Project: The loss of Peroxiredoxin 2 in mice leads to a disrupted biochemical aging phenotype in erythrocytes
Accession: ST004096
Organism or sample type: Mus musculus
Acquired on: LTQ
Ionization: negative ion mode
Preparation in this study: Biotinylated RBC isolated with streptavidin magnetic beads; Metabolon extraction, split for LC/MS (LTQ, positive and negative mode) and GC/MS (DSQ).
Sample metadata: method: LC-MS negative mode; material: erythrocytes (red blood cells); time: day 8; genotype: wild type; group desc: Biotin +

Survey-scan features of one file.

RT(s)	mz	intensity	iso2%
89	300.9	2.2e3	-
89	326.9	1.3e3	-
90	267.1	3.6e3	-
90	295.3	1.4e3	-
90	330.6	1.8e3	-
90	247.1	1.6e3	-
90	298.8	1.5e3	-
90	274.9	1.3e3	-
91	228.1	4.9e3	-
91	302.2	2.6e3	-
91	182.1	3.7e3	-
91	243.2	3.6e3	-
91	242.2	1.8e3	-
92	178.3	6.1e3	-
92	363.1	5.0e3	-
92	299.3	1.5e3	-
92	240.1	1.3e3	-
92	355.0	2.2e3	-
93	237.1	3.6e3	-
93	259.1	2.4e3	-
93	222.2	2.1e3	-
93	251.0	1.4e3	-
93	293.1	1.4e3	-
93	239.1	2.1e3	-
94	200.2	2.3e3	-
94	328.3	1.5e3	-
95	363.6	1.5e3	-
95	410.1	1.8e3	-
95	204.2	1.5e3	-
95	216.3	1.5e3	-
96	308.8	1.5e3	-
96	110.2	1.4e3	-
96	236.2	3.3e3	-
97	309.2	1.4e3	-
97	328.8	2.5e3	-
97	350.8	1.7e3	-
97	529.1	1.6e3	28
98	244.9	3.5e3	-
99	257.3	1.5e3	-
99	273.0	1.4e3	-
99	156.4	2.7e3	-
99	372.7	1.6e3	-
99	193.1	3.2e3	-
99	246.6	1.4e3	-
99	334.7	1.4e3	-
100	662.1	4.0e3	-
100	190.2	3.4e3	-
100	329.8	1.4e3	-
100	226.2	1.4e3	-
100	381.1	1.5e3	-
101	380.8	1.4e3	-
102	443.1	2.1e3	-
102	406.8	1.5e3	-
102	363.2	1.3e3	-
103	122.3	1.2e4	-
103	662.1	3.8e3	25
103	237.1	1.5e3	-
103	513.1	1.7e3	-
103	383.1	1.7e3	-
103	128.4	1.5e3	-
104	256.2	7.8e3	-
104	421.0	2.2e3	-
104	260.5	1.3e3	-
104	194.1	2.8e3	-
105	530.1	1.8e3	-
105	250.7	1.7e3	-
106	250.2	1.4e3	-
106	372.8	1.5e3	-
106	331.0	1.3e3	-
107	120.3	3.4e3	-
107	327.9	1.6e3	-
108	434.3	8.4e3	-
108	884.5	1.5e3	-
108	457.2	1.4e3	-
108	222.2	1.9e3	-
108	338.9	1.4e3	-
108	316.5	2.1e3	-
109	326.9	1.5e3	-
109	228.3	3.3e3	-
109	300.5	1.6e3	-
110	341.2	2.0e3	-
110	194.3	5.2e3	-
110	387.0	2.4e3	-
110	266.4	1.5e3	-
110	261.1	1.5e3	-
110	285.2	1.3e3	-
111	192.2	2.0e3	-
111	233.1	4.5e3	-
111	229.1	3.6e3	-
111	328.4	1.7e3	-
111	330.5	1.7e3	-
112	372.5	1.6e3	-
112	299.2	1.4e3	-
112	272.1	2.0e3	-
112	204.1	1.5e3	-
112	128.2	1.3e3	-
113	301.1	1.5e3	-
113	339.4	1.3e3	-
113	481.0	1.8e3	-
113	239.2	5.8e3	-
113	434.2	4.6e3	-
113	478.8	2.0e3	-
113	479.6	1.6e3	-
113	630.1	1.3e3	-
114	607.9	4.0e3	-
114	268.1	3.6e3	-
114	715.4	2.3e3	-
114	208.2	2.2e3	-
114	343.7	1.9e3	-
114	202.3	1.9e3	-
114	359.2	1.8e3	-
114	258.3	1.3e3	-
114	367.3	6.0e3	11
114	217.0	5.1e3	-
114	170.2	3.9e3	-
114	327.2	1.4e3	-
115	344.4	3.2e3	-
115	267.1	2.1e3	-
115	562.2	1.9e3	-
115	363.1	1.5e3	-
115	450.9	1.4e3	-
115	204.4	1.5e3	-
116	377.1	2.2e3	-
116	295.2	2.0e3	-
116	758.1	1.8e3	-
116	443.1	1.7e3	-
116	224.1	1.3e3	-
116	223.1	3.4e3	-
116	300.5	1.8e3	-
117	329.1	1.8e3	-
117	303.2	1.3e3	-
117	120.3	3.1e3	-
117	221.2	2.8e3	-
118	202.2	1.8e3	-
118	264.3	1.4e3	-
119	316.5	2.1e3	-
120	330.0	1.5e3	-
120	194.3	2.7e3	-
121	228.9	5.9e3	-
121	250.9	2.4e3	-
121	266.6	1.3e3	-
122	160.3	2.3e3	-
123	443.1	3.3e3	-
123	427.1	1.6e3	-
123	278.2	1.5e3	-
123	350.6	1.3e3	-
124	244.9	2.5e3	-
125	758.1	1.7e3	-
125	334.6	1.4e3	-
125	246.9	1.3e3	-
125	280.3	1.3e3	-
126	311.3	1.9e3	-
126	328.2	1.3e3	-
126	222.0	2.2e3	-
126	259.0	1.4e3	-
127	316.8	2.3e3	-
128	286.4	1.4e3	-
128	373.2	1.3e3	-
128	439.3	7.4e3	-
128	270.1	2.8e3	-
128	299.3	1.7e3	-
128	351.1	1.4e3	-
128	321.7	1.3e3	-
129	415.3	7.0e3	-
129	291.9	5.8e3	-
129	939.1	4.7e3	-
129	623.8	3.9e3	-
129	205.1	2.9e3	-
129	462.1	2.6e3	-
129	280.2	1.8e3	-
129	670.2	1.8e3	-
129	664.6	1.6e3	-
129	622.6	1.5e3	-
129	833.9	1.5e3	-
129	304.1	1.5e3	-
129	365.3	1.5e3	-
129	244.1	1.4e3	-
129	339.3	1.4e3	-
129	624.6	5.7e3	-
129	120.3	3.9e3	-
129	455.2	1.6e3	-
129	246.2	1.5e3	-
130	206.3	4.0e3	-
130	647.5	3.4e3	-
130	440.3	2.4e3	19
130	313.3	1.4e3	-
131	316.5	1.6e3	-
131	313.8	1.5e3	-
131	291.1	1.4e3	-
132	363.2	1.9e3	-
132	326.5	1.7e3	-
132	381.1	1.9e3	-
132	328.4	2.0e3	-
132	226.5	1.6e3	-
133	330.4	2.0e3	-
133	144.3	3.7e3	-
133	192.1	1.4e3	-
134	784.0	3.1e3	-
134	191.1	3.0e3	-
137	333.5	1.6e3	-
137	419.3	1.3e3	-
138	120.2	2.4e3	-
138	417.2	1.7e3	-
138	250.3	1.6e3	-
138	330.6	1.6e3	-
138	327.0	1.3e3	-
139	372.7	1.8e3	-
139	391.1	1.4e3	-
140	242.3	2.0e3	-
140	244.3	1.8e3	-
141	383.3	2.8e3	-
141	476.1	1.5e3	-
143	316.5	2.1e3	-
143	272.9	1.4e3	-
143	407.1	1.3e3	-
143	244.7	2.4e3	-
143	350.6	1.8e3	-
143	252.1	1.4e3	-
144	328.9	2.6e3	-
145	156.5	2.2e3	-
145	316.7	1.6e3	-
146	206.1	4.1e3	-
146	238.2	4.1e3	-
146	326.5	1.7e3	-
147	558.8	3.5e3	-
147	280.3	1.7e3	-
147	560.9	1.5e3	-
147	250.2	1.5e3	-
147	417.3	1.5e3	-
149	126.2	1.2e4	-
149	254.2	1.1e4	-
149	272.2	4.3e3	-
149	120.3	3.2e3	-
149	298.4	1.7e3	-
149	273.1	1.5e3	-
150	350.7	1.5e3	-
150	432.9	1.3e3	-
151	474.9	1.3e3	-
151	237.1	3.4e3	-
152	328.8	3.2e3	-
152	316.5	2.6e3	-
152	427.3	2.5e3	-
152	244.9	2.4e3	-
152	148.1	7.3e3	-
153	363.3	1.3e3	-
154	266.8	2.2e3	-
154	330.3	2.1e3	-
154	500.0	1.7e3	-
154	156.5	3.7e3	-
154	440.4	1.5e3	-
155	250.9	3.3e3	-
155	357.0	2.4e3	-
155	264.3	1.5e3	-
155	280.2	1.3e3	-
155	160.2	1.9e3	-
156	330.6	2.2e3	-
156	313.1	1.6e3	-
156	316.9	3.0e3	-
156	250.3	1.7e3	-
157	328.6	2.8e3	-
157	312.5	2.4e3	-
157	329.7	1.6e3	-
157	204.2	1.4e3	-
158	144.3	3.4e3	-
158	280.6	2.1e3	-
158	194.2	5.2e3	-
160	438.9	1.3e3	-
160	286.7	4.7e3	-
160	225.1	2.9e3	-
160	238.1	1.8e3	-
160	471.4	1.8e3	-
161	206.2	1.8e3	-
161	275.0	1.4e3	-
161	316.6	3.1e3	-
161	416.9	1.8e3	-
161	350.3	1.5e3	-
161	418.3	1.4e3	-
162	187.1	6.0e3	-
162	250.3	2.7e3	-
162	237.1	2.4e3	-
162	326.7	1.5e3	-
163	367.2	3.9e3	-
164	202.3	1.7e3	-
164	217.0	2.5e3	-
165	203.1	5.0e3	-
165	238.2	4.5e3	-
165	309.3	1.3e3	-
165	313.1	1.7e3	-
165	177.1	9.2e3	-
165	244.6	2.8e3	-
165	329.0	2.2e3	-
165	339.2	1.3e3	-
165	192.1	1.3e3	-
166	178.1	1.1e4	-
166	340.7	1.4e3	-
166	249.1	1.3e3	-
167	191.2	3.1e3	-
167	300.5	1.9e3	-
167	216.3	1.4e3	-
168	228.2	3.2e3	-
168	413.3	5.0e3	15
168	316.5	2.5e3	-
169	540.0	1.8e3	-
169	548.7	1.3e3	-
169	515.2	2.7e3	-
169	334.6	2.5e3	-
169	328.1	1.4e3	-
169	273.0	1.4e3	-
170	228.9	8.6e3	-
170	251.0	2.9e3	-
170	301.1	2.0e3	-
170	206.5	1.4e3	-
170	455.9	1.3e3	-
170	244.2	1.7e3	-
171	274.2	3.3e3	-
171	372.7	2.6e3	-
171	313.1	1.7e3	-
172	356.4	2.1e3	-
172	267.1	2.0e3	-
172	270.2	2.9e3	-
172	365.4	2.3e3	-
172	224.2	1.8e3	-
172	128.2	1.4e3	-
173	223.1	6.0e3	-
173	156.3	2.1e3	-
173	258.4	4.5e3	-
173	862.8	2.0e3	-
173	222.2	1.9e3	-
173	250.2	1.4e3	-
174	640.0	2.9e3	-
174	296.2	2.6e3	-
174	373.0	2.4e3	-
174	220.2	2.3e3	-
174	659.8	2.2e3	-
174	285.2	2.2e3	-
174	379.5	2.1e3	-
174	339.2	1.8e3	-
174	204.3	1.7e3	-
174	310.3	1.5e3	-
174	860.9	1.5e3	-
174	657.9	1.3e3	-
174	281.9	1.3e4	-
174	421.1	1.1e4	-
174	236.0	8.3e3	-
174	641.9	4.9e3	-
174	820.9	3.8e3	-
174	257.2	3.2e3	-
174	293.9	3.1e3	-
174	233.2	2.6e3	-
174	440.5	2.3e3	-
174	495.0	2.2e3	-
174	823.0	1.7e3	-
174	258.9	1.5e4	-
174	238.1	3.5e3	-
174	126.2	2.9e3	-
174	423.1	2.6e3	-
174	655.7	1.8e3	-
174	434.9	1.6e3	-
174	431.2	1.4e3	-
175	234.0	1.0e4	-
175	178.2	8.6e3	-
175	295.3	3.4e3	-
175	298.1	2.7e3	-
175	266.6	2.2e3	-
175	248.4	2.1e3	-
175	865.0	1.7e3	-
175	641.0	1.6e3	-
175	205.1	2.6e3	-
175	311.1	2.2e3	-
175	412.1	2.2e3	-
175	422.2	2.1e3	-
175	643.9	2.0e3	-
175	385.1	1.8e3	-
176	413.2	4.6e3	-
176	368.0	1.5e3	-
176	411.1	1.3e3	-
176	559.3	2.6e3	-
176	249.1	1.8e3	-
176	502.4	1.3e3	-
177	365.7	2.2e3	-
178	251.0	2.7e3	-
178	315.2	1.9e3	-
178	439.8	1.3e3	-
179	189.1	3.1e3	-
179	340.6	1.3e3	-
179	365.3	1.8e3	-
180	246.2	1.8e3	-
180	567.2	1.5e3	-
180	356.8	2.0e3	-
180	559.9	1.3e3	-
181	334.5	2.1e3	-
181	268.1	1.9e3	-
181	286.5	1.8e3	-
181	328.2	1.7e3	-
181	418.6	1.5e3	-
182	250.7	4.7e3	-
182	626.9	1.8e3	-
182	362.5	1.4e3	-
182	242.8	3.6e3	-
182	526.6	1.3e3	-
